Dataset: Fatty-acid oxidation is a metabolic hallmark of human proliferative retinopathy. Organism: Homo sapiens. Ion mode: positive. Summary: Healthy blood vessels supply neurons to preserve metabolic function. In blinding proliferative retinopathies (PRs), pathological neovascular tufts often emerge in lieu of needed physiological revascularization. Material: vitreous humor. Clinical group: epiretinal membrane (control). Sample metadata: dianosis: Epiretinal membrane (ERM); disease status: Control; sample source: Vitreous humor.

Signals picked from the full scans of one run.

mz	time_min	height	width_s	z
220.068	3.80	2.1e5	11	-
173.081	3.80	7.3e4	2	-
153.041	3.81	4.3e5	15	-
307.119	3.81	3.7e5	12	-
307.123	3.81	1.6e5	12	-
124.087	3.82	1.1e6	8	-
116.071	3.84	2.5e5	7	-
245.983	3.84	1.2e5	42	-
366.067	3.85	2.6e5	3	-
584.474	3.85	1.1e5	41	1
123.055	3.86	9.6e5	9	-
132.066	3.86	2.6e5	10	-
124.087	3.87	1.1e6	51	1
90.055	3.87	5.2e5	10	-
213.160	3.87	8.0e4	16	-
296.115	3.88	2.2e5	9	-
302.071	3.88	1.6e5	9	-
190.053	3.88	6.8e4	10	-
169.097	3.89	1.5e5	10	-
97.028	3.90	2.0e5	10	-
217.107	3.91	5.4e5	22	-
183.051	3.91	9.7e4	17	-
163.060	3.91	9.4e4	10	-
214.084	3.91	7.6e4	6	-
526.432	3.92	1.7e5	44	1
241.093	3.94	2.6e5	11	-
540.447	3.94	9.4e4	41	-
556.442	3.95	9.3e4	36	-
224.067	3.96	8.7e4	10	-
171.088	3.96	8.1e4	14	-
133.086	3.97	2.4e5	14	-
206.139	3.97	2.1e5	7	-
199.083	3.97	8.9e4	14	-
366.067	3.99	1.3e6	2	-
130.086	3.99	2.5e5	13	-
185.129	3.99	1.7e5	9	-
173.079	4.00	2.2e5	12	-
168.123	4.01	1.6e5	12	-
341.305	4.01	9.1e4	91	-
213.098	4.03	1.6e5	23	-
89.060	4.04	6.3e5	13	-
257.955	4.04	1.3e5	29	-
162.113	4.04	9.2e4	15	-
147.065	4.04	7.6e4	17	-
368.083	4.05	1.1e6	2	-
151.168	4.05	7.1e5	10	1
384.077	4.05	2.2e5	4	-
250.094	4.05	1.6e5	9	-
323.987	4.05	9.2e4	33	-
214.084	4.05	8.3e4	10	-
288.950	4.06	1.7e5	28	-
341.998	4.07	4.4e5	31	1
258.055	4.07	1.5e5	10	-
366.067	4.09	7.7e5	2	-
368.083	4.09	4.3e5	2	-
419.975	4.10	2.2e5	42	-
245.082	4.11	7.7e4	13	-
264.020	4.11	1.3e5	24	-
399.347	4.11	7.1e4	186	-
213.052	4.12	6.9e5	12	1
156.048	4.12	2.0e5	14	-
245.070	4.12	7.5e4	5	-
210.059	4.13	1.0e6	14	-
121.040	4.13	4.5e5	8	-
260.955	4.13	1.1e5	26	-
340.047	4.14	2.8e5	61	-
285.047	4.14	9.7e4	55	-
246.074	4.14	8.6e4	13	-
245.071	4.14	8.0e4	7	-
442.060	4.14	6.8e4	20	-
338.050	4.15	3.0e5	65	-
446.054	4.15	1.6e5	48	-
151.050	4.15	6.8e4	13	-
125.035	4.16	3.6e5	13	-
368.082	4.16	2.0e5	3	-
223.071	4.16	1.5e5	12	-
199.108	4.16	1.3e5	10	-
115.050	4.16	1.2e5	9	-
175.071	4.16	9.2e4	12	-
246.080	4.17	1.3e6	13	1
118.086	4.17	5.8e5	10	1
139.050	4.17	4.3e5	9	-
366.067	4.17	3.6e5	3	-
336.053	4.18	1.7e5	58	-
247.081	4.18	1.3e5	14	-
628.500	4.18	1.2e5	21	1
342.044	4.18	1.1e5	57	-
214.084	4.18	1.0e5	12	-
127.075	4.18	6.8e4	8	-
116.071	4.19	4.4e5	9	-
227.066	4.19	3.4e5	14	-
259.093	4.19	2.5e5	13	-
180.048	4.19	2.0e5	13	-
98.060	4.19	8.3e4	13	-
393.051	4.19	7.2e4	46	-
267.059	4.20	9.5e5	12	1
227.212	4.20	4.3e5	16	-
191.045	4.21	5.6e5	14	-
204.087	4.21	4.9e5	13	-
614.484	4.21	1.5e5	23	1
177.044	4.21	1.5e5	61	-
229.155	4.21	7.3e4	7	-
270.218	4.22	2.8e5	13	-
570.458	4.22	1.6e5	43	-
211.060	4.22	8.0e4	13	-
231.170	4.22	7.2e4	9	-
210.053	4.22	6.9e4	13	-
158.081	4.23	2.0e5	10	-
167.045	4.23	1.5e5	14	-
401.964	4.23	9.6e4	40	-
210.185	4.23	7.7e4	14	-
170.970	4.24	2.4e5	54	-
217.107	4.25	4.9e5	7	-
169.033	4.25	1.9e5	10	-
444.057	4.25	1.5e5	64	-
600.468	4.25	1.0e5	15	1
655.316	4.25	1.2e5	6	1
170.033	4.26	4.3e5	12	-
280.120	4.26	1.3e5	8	-
279.053	4.26	1.3e5	11	-
286.076	4.27	2.2e5	10	-
154.061	4.28	1.2e6	10	-
112.051	4.28	3.4e5	9	-
298.097	4.28	1.1e5	7	-
224.988	4.28	9.1e4	11	-
152.009	4.28	6.9e4	12	-
678.479	4.28	6.8e4	7	-
366.067	4.29	4.3e5	2	-
123.080	4.29	1.1e5	46	-
77.039	4.29	8.3e4	7	-
391.054	4.29	7.2e4	59	-
214.084	4.30	1.4e5	13	-
392.068	4.31	3.1e5	11	-
144.102	4.31	2.7e5	7	-
286.103	4.31	2.1e5	10	-
314.090	4.31	1.5e5	10	-
191.018	4.31	1.5e5	10	-
375.041	4.31	9.0e4	9	-
297.064	4.31	8.5e4	10	-
201.123	4.31	7.5e4	11	-
155.064	4.31	7.4e4	9	-
184.047	4.31	1.8e5	12	-
126.091	4.31	1.1e5	7	-
207.032	4.31	9.9e4	10	-
142.025	4.31	9.3e4	13	-
169.042	4.31	8.6e4	9	-
403.010	4.31	6.9e4	9	-
210.062	4.32	7.0e5	12	1
225.042	4.32	8.9e4	12	-
169.030	4.32	7.4e4	10	-
189.021	4.33	7.4e4	9	-
195.113	4.34	1.1e6	7	1
366.067	4.34	7.9e5	3	-
141.041	4.35	3.9e5	12	-
171.040	4.35	1.8e5	12	-
213.000	4.35	1.0e5	9	-
260.080	4.35	9.4e4	10	-
270.958	4.35	8.4e4	10	-
147.011	4.36	1.3e5	10	-
185.031	4.36	9.8e4	12	-
169.040	4.36	9.4e4	12	-
195.123	4.37	1.1e6	10	1
338.057	4.37	6.9e4	11	-
534.182	4.38	2.4e5	15	-
138.055	4.38	1.7e5	10	-
368.082	4.38	3.2e5	3	1
672.526	4.39	1.0e5	13	-
154.063	4.39	8.3e4	4	-
104.071	4.39	6.7e4	5	-
366.067	4.40	1.3e6	2	1
214.084	4.40	1.8e5	10	-
384.077	4.40	1.3e5	3	-
356.119	4.40	1.2e5	7	-
127.075	4.40	7.6e4	7	-
200.143	4.41	1.4e5	4	-
104.107	4.42	2.1e5	40	-
658.510	4.43	1.3e5	19	1
234.222	4.43	7.9e4	3	-
185.092	4.45	6.7e4	8	-
220.206	4.45	8.0e4	5	-
124.076	4.47	1.2e5	7	-
102.066	4.48	1.0e6	6	1
302.071	4.48	1.6e5	15	-
206.190	4.48	1.2e5	5	-
644.495	4.49	7.4e4	14	1
74.024	4.50	1.5e5	7	-
171.088	4.50	9.0e4	10	-
366.067	4.51	1.1e6	3	-
550.629	4.51	8.3e5	5	1
368.082	4.51	4.0e5	2	-
174.040	4.51	2.1e5	3	-
235.056	4.51	1.7e5	4	-
254.033	4.51	1.5e5	5	-
70.029	4.51	1.3e5	7	-
88.039	4.52	1.3e6	7	1
116.034	4.52	5.0e5	7	-
522.597	4.52	2.4e5	5	1
192.175	4.52	9.7e4	4	-
494.566	4.52	7.2e4	5	-
190.071	4.52	6.8e5	11	-
148.060	4.53	2.0e5	12	-
588.478	4.53	1.1e5	6	-
273.169	4.54	3.9e5	6	1
199.168	4.54	1.4e5	6	-
245.174	4.54	1.4e5	6	-
220.082	4.54	1.0e5	12	-
199.083	4.55	1.4e5	12	-
242.126	4.55	1.4e5	5	-
172.060	4.56	3.7e5	11	-
127.075	4.56	7.7e4	7	-
186.136	4.56	7.0e4	6	-
99.044	4.57	4.1e5	24	-
210.097	4.57	1.5e5	10	-
72.081	4.57	1.4e5	82	-
377.270	4.57	8.5e4	9	-
82.945	4.58	1.4e5	24	-
142.061	4.58	1.3e5	6	-
108.081	4.58	6.9e4	37	-
115.039	4.59	1.3e5	23	-
167.056	4.59	1.1e5	8	-
130.156	4.59	1.0e5	8	-
139.050	4.59	1.3e6	6	1
360.362	4.59	3.3e5	9	1
366.067	4.59	2.7e5	4	-
151.168	4.59	1.5e5	9	-
220.206	4.59	1.1e5	8	-
115.957	4.59	7.7e4	21	-
716.552	4.59	7.5e4	9	1
127.075	4.59	7.1e4	7	-
326.378	4.60	3.3e5	8	1
254.190	4.60	2.1e5	3	-
448.051	4.60	1.4e5	13	-
655.316	4.60	1.2e5	3	1
175.060	4.60	9.5e4	11	-
76.039	4.60	9.3e4	9	-
298.347	4.61	4.5e5	10	1
376.267	4.61	2.9e5	10	-
185.067	4.61	1.6e5	7	-
225.169	4.61	1.1e5	9	-
167.013	4.61	7.4e4	30	-
282.994	4.62	2.3e5	11	-
84.044	4.62	2.0e5	31	-
214.084	4.62	1.9e5	20	-
157.050	4.62	1.5e5	13	-
129.055	4.62	1.1e5	13	-
301.004	4.62	9.1e4	10	-
157.072	4.62	9.1e4	7	-
163.060	4.63	6.6e5	16	-
80.948	4.63	4.1e5	21	-
263.184	4.63	1.6e5	14	-
257.150	4.63	1.3e5	7	-
234.222	4.63	1.1e5	6	-
295.048	4.63	8.9e4	12	-
91.054	4.63	8.2e4	9	-
132.102	4.63	7.8e4	35	-
136.076	4.63	6.8e4	9	-
304.300	4.64	8.1e5	9	1
270.316	4.64	2.4e5	9	-
168.066	4.64	1.8e5	25	-
214.085	4.64	1.7e5	16	-
147.076	4.64	1.3e5	9	-
247.108	4.64	1.3e5	6	-
130.162	4.64	9.1e4	6	-
77.039	4.64	7.6e4	17	-
71.049	4.64	6.9e4	23	-
154.123	4.65	1.3e5	12	-
129.066	4.65	1.2e5	10	-
125.986	4.65	9.5e4	28	-
204.087	4.66	4.2e5	9	-
258.279	4.66	2.2e5	9	1
248.092	4.66	2.2e5	9	-
284.331	4.66	1.4e5	10	-
256.264	4.66	1.1e5	12	-
702.536	4.66	8.8e4	16	-
354.052	4.66	2.5e5	8	-
111.044	4.66	1.8e5	26	-
336.041	4.66	1.7e5	7	-
280.191	4.66	8.9e4	12	-
286.274	4.66	7.7e4	6	-
186.222	4.67	1.1e6	9	1
262.180	4.67	1.0e6	14	-
99.080	4.67	6.9e5	27	-
230.248	4.67	6.9e5	9	1
368.425	4.67	4.3e5	11	1
320.204	4.67	3.3e5	10	1
214.253	4.67	2.5e5	10	-
242.284	4.67	2.4e5	9	1
312.363	4.67	1.8e5	9	1
200.237	4.67	1.2e5	9	-
244.264	4.67	1.2e5	8	-
156.984	4.67	1.1e5	30	-
182.190	4.67	1.0e5	9	-
499.057	4.67	8.4e4	15	-
340.394	4.67	7.9e4	9	-
402.358	4.67	7.4e4	7	-
251.047	4.68	4.5e5	3	-
288.290	4.68	2.2e5	8	1
271.146	4.68	1.9e5	4	-
157.170	4.68	1.4e5	9	-
192.175	4.68	1.3e5	5	-
349.059	4.68	9.8e4	7	-
166.123	4.68	9.2e4	3	-
430.389	4.68	9.1e4	6	-
304.154	4.68	8.7e4	5	-
235.119	4.68	8.1e4	8	-
228.269	4.68	8.1e4	9	-
165.114	4.68	6.9e4	24	-
109.028	4.69	7.5e5	10	1
81.034	4.69	2.6e5	10	-
186.076	4.69	2.5e5	10	-
420.117	4.69	1.3e5	4	-
287.141	4.69	1.2e5	3	-
178.159	4.69	7.9e4	6	-
205.016	4.70	1.3e6	5	1
402.106	4.70	4.7e5	9	-
214.038	4.70	3.6e5	2	-
120.995	4.70	3.3e5	7	-
240.053	4.70	2.6e5	2	-
139.039	4.70	2.4e5	20	-
175.006	4.70	2.3e5	4	-
246.908	4.70	2.3e5	2	-
281.030	4.70	2.1e5	3	-
408.063	4.70	2.0e5	9	-
229.881	4.70	2.0e5	2	-
108.011	4.70	1.8e5	2	-
208.028	4.70	1.8e5	2	-
226.038	4.70	1.7e5	2	-
386.147	4.70	1.5e5	4	-
227.884	4.70	1.5e5	3	-
244.911	4.70	1.5e5	2	-
147.011	4.70	1.3e5	4	-
215.083	4.70	1.2e5	3	-
248.905	4.70	1.1e5	2	-
177.021	4.70	1.1e5	5	-
120.011	4.70	9.9e4	5	-
212.059	4.70	9.8e4	2	-
466.175	4.70	8.8e4	2	-
132.995	4.70	8.2e4	6	-
366.139	4.70	7.6e4	2	-
188.128	4.70	7.4e4	5	-
251.863	4.70	7.4e4	2	-
288.172	4.70	6.9e4	2	-
169.050	4.71	7.1e5	21	1
187.060	4.71	5.3e5	21	1
190.014	4.71	1.9e5	3	-
318.118	4.71	1.8e5	3	-
200.972	4.71	1.7e5	67	-
182.067	4.71	1.6e5	7	-
224.988	4.71	1.3e5	6	-
246.097	4.71	1.2e5	20	-
449.149	4.71	1.2e5	2	-
220.025	4.71	7.0e4	2	-
223.988	4.72	9.5e5	58	1
182.962	4.72	2.6e5	51	-
354.944	4.72	2.6e5	3	-
311.968	4.72	1.7e5	4	-
211.997	4.72	1.5e5	3	-
358.938	4.72	1.0e5	2	-
286.150	4.72	7.1e4	2	-
356.941	4.72	2.6e5	3	-
306.991	4.72	1.9e5	4	-
214.095	4.73	2.5e5	61	-
119.069	4.73	1.8e5	87	-
331.105	4.73	1.5e5	5	-
233.063	4.73	9.9e4	4	-
95.049	4.73	9.4e4	30	-
361.897	4.73	9.2e4	5	-
121.065	4.74	7.2e4	37	-
282.120	4.75	7.8e4	6	-
221.063	4.76	1.2e5	12	-
77.039	4.76	1.0e5	9	-
141.959	4.77	1.4e5	6	-
170.027	4.77	1.4e5	110	-
243.134	4.77	1.2e5	12	-
127.075	4.77	8.7e4	7	-
323.923	4.77	7.2e4	6	-
123.044	4.78	2.1e5	23	-
87.044	4.78	1.3e5	65	-
229.988	4.79	2.4e5	13	-
205.071	4.79	1.4e5	19	-
317.020	4.79	1.2e5	12	-
141.055	4.79	1.1e5	26	-
125.964	4.79	7.8e4	13	-
410.051	4.79	2.4e5	10	-
165.983	4.79	2.4e5	12	-
199.054	4.79	6.7e4	49	-
180.065	4.80	7.6e5	8	1
217.107	4.80	5.9e5	37	-
275.993	4.80	4.2e5	12	1
110.020	4.80	2.6e5	10	-
98.512	4.80	1.9e5	6	-
151.039	4.80	1.4e5	23	-
156.042	4.80	9.1e4	12	-
127.075	4.80	8.0e4	3	-
195.102	4.81	2.4e5	43	-
101.060	4.81	1.8e5	79	-
161.096	4.81	1.7e5	42	-
217.089	4.81	1.5e5	88	-
433.154	4.81	8.5e4	3	-
760.578	4.81	7.2e4	7	-
